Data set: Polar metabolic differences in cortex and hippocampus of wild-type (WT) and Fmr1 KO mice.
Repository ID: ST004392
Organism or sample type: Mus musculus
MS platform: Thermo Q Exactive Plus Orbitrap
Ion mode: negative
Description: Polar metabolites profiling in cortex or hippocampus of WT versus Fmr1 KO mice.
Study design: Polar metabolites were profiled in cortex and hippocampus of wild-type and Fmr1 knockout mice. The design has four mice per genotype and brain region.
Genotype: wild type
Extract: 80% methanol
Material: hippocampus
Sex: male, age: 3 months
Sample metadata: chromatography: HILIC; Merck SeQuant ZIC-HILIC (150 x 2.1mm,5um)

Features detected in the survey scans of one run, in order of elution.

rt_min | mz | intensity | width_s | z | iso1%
9.82 | 232.902 | 1.0e5 | 17 | - | -
9.82 | 388.890 | 9.9e4 | 11 | - | -
9.82 | 436.828 | 9.7e4 | 16 | - | -
9.82 | 374.957 | 8.3e4 | 17 | - | -
9.82 | 513.823 | 8.0e4 | 14 | - | -
9.82 | 472.934 | 7.0e4 | 13 | - | -
9.82 | 213.186 | 6.0e4 | 11 | - | -
9.85 | 133.007 | 5.3e5 | 14 | - | -
9.85 | 133.017 | 5.0e5 | 20 | - | -
9.85 | 133.003 | 1.7e5 | 14 | - | -
9.85 | 133.024 | 1.4e5 | 11 | - | -
9.85 | 494.001 | 1.3e5 | 12 | - | -
9.85 | 396.023 | 6.5e4 | 16 | - | -
9.85 | 382.550 | 5.2e4 | 13 | - | -
9.87 | 96.973 | 3.8e5 | 28 | - | -
9.87 | 133.020 | 2.2e5 | 9 | - | -
9.87 | 387.118 | 1.5e5 | 16 | - | -
9.87 | 222.023 | 6.3e4 | 4 | - | -
9.89 | 72.992 | 4.3e5 | 17 | - | -
9.89 | 435.119 | 1.5e5 | 25 | - | -
9.89 | 298.046 | 1.5e5 | 17 | - | -
9.89 | 179.046 | 1.2e5 | 6 | - | -
9.89 | 96.979 | 1.1e5 | 7 | - | -
9.89 | 96.976 | 9.3e4 | 6 | - | -
9.89 | 258.182 | 8.3e4 | 10 | - | -
9.89 | 173.117 | 6.5e4 | 7 | - | -
9.89 | 138.979 | 5.7e4 | 10 | - | -
9.89 | 276.980 | 5.0e4 | 10 | - | -
9.92 | 349.022 | 3.1e5 | 14 | 1 | 15
9.92 | 625.934 | 1.5e5 | 18 | 1 | 28
9.92 | 346.987 | 1.1e5 | 17 | - | -
9.92 | 333.027 | 1.0e5 | 12 | - | -
9.92 | 260.125 | 8.7e4 | 14 | - | -
9.92 | 348.026 | 7.7e4 | 14 | - | -
9.92 | 350.041 | 5.1e4 | 7 | - | -
9.92 | 364.945 | 5.9e4 | 7 | - | -
9.94 | 107.035 | 6.4e5 | 6 | - | -
9.94 | 238.977 | 3.5e5 | 8 | - | -
9.94 | 290.982 | 2.4e5 | 6 | - | -
9.94 | 83.024 | 2.2e5 | 4 | - | -
9.94 | 259.013 | 2.0e5 | 11 | - | -
9.94 | 351.038 | 1.3e5 | 11 | - | -
9.94 | 210.007 | 1.3e5 | 16 | - | -
9.94 | 202.072 | 1.1e5 | 20 | - | -
9.94 | 265.148 | 1.1e5 | 24 | - | -
9.94 | 312.978 | 1.1e5 | 8 | - | -
9.94 | 237.980 | 8.7e4 | 9 | - | -
9.94 | 316.034 | 7.6e4 | 8 | - | -
9.94 | 185.154 | 6.9e4 | 8 | - | -
9.94 | 423.162 | 6.4e4 | 13 | - | -
9.95 | 528.960 | 9.7e4 | 20 | - | -
9.95 | 429.021 | 9.6e4 | 10 | - | -
9.97 | 133.021 | 2.1e5 | 16 | - | -
9.97 | 74.023 | 1.3e5 | 106 | - | -
9.97 | 308.992 | 1.2e5 | 8 | - | -
9.97 | 386.970 | 8.2e4 | 7 | - | -
9.97 | 136.948 | 7.4e4 | 10 | - | -
9.97 | 263.976 | 6.5e4 | 15 | - | -
9.97 | 409.146 | 6.3e4 | 13 | - | -
9.97 | 253.998 | 6.3e4 | 10 | - | -
9.97 | 93.016 | 5.5e4 | 9 | - | -
9.97 | 462.103 | 5.4e4 | 18 | - | -
9.97 | 288.997 | 5.0e4 | 7 | - | -
9.97 | 338.989 | 2.7e5 | 8 | 1 | 6
9.97 | 311.169 | 2.3e5 | 20 | - | -
9.97 | 290.037 | 1.7e5 | 13 | - | -
9.97 | 562.140 | 1.5e5 | 5 | 1 | 25
9.97 | 368.999 | 1.1e5 | 10 | - | -
9.97 | 399.010 | 5.4e4 | 8 | - | -
9.99 | 199.001 | 6.3e5 | 16 | - | -
9.99 | 527.958 | 3.8e5 | 17 | - | -
9.99 | 189.003 | 1.8e5 | 13 | - | -
9.99 | 296.978 | 1.7e5 | 13 | - | -
9.99 | 398.956 | 1.3e5 | 11 | - | -
9.99 | 339.200 | 1.2e5 | 16 | - | -
9.99 | 435.055 | 1.0e5 | 10 | - | -
9.99 | 255.913 | 9.3e4 | 8 | - | -
9.99 | 96.937 | 8.8e4 | 7 | - | -
9.99 | 449.153 | 7.5e4 | 20 | - | -
9.99 | 417.021 | 1.4e5 | 14 | - | -
9.99 | 404.999 | 1.3e5 | 20 | - | -
9.99 | 609.088 | 1.1e5 | 13 | 1 | 19
9.99 | 661.074 | 7.2e4 | 24 | - | -
9.99 | 548.153 | 7.0e4 | 13 | - | -
9.99 | 489.042 | 5.7e4 | 10 | - | -
9.99 | 421.103 | 5.0e4 | 14 | - | -
10.01 | 387.010 | 3.2e5 | 9 | - | -
10.01 | 323.029 | 3.1e5 | 16 | - | -
10.01 | 263.475 | 2.2e5 | 16 | - | -
10.01 | 337.078 | 1.8e5 | 13 | - | -
10.01 | 97.028 | 1.8e5 | 17 | - | -
10.01 | 314.880 | 1.1e5 | 10 | - | -
10.01 | 193.035 | 1.1e5 | 16 | - | -
10.01 | 312.464 | 1.1e5 | 7 | - | -
10.01 | 225.985 | 1.0e5 | 5 | - | -
10.01 | 83.012 | 9.0e4 | 23 | - | -
10.01 | 314.065 | 8.1e4 | 13 | - | -
10.01 | 88.003 | 7.3e4 | 8 | - | -
10.01 | 459.031 | 6.8e4 | 11 | - | -
10.01 | 529.956 | 6.4e4 | 17 | - | -
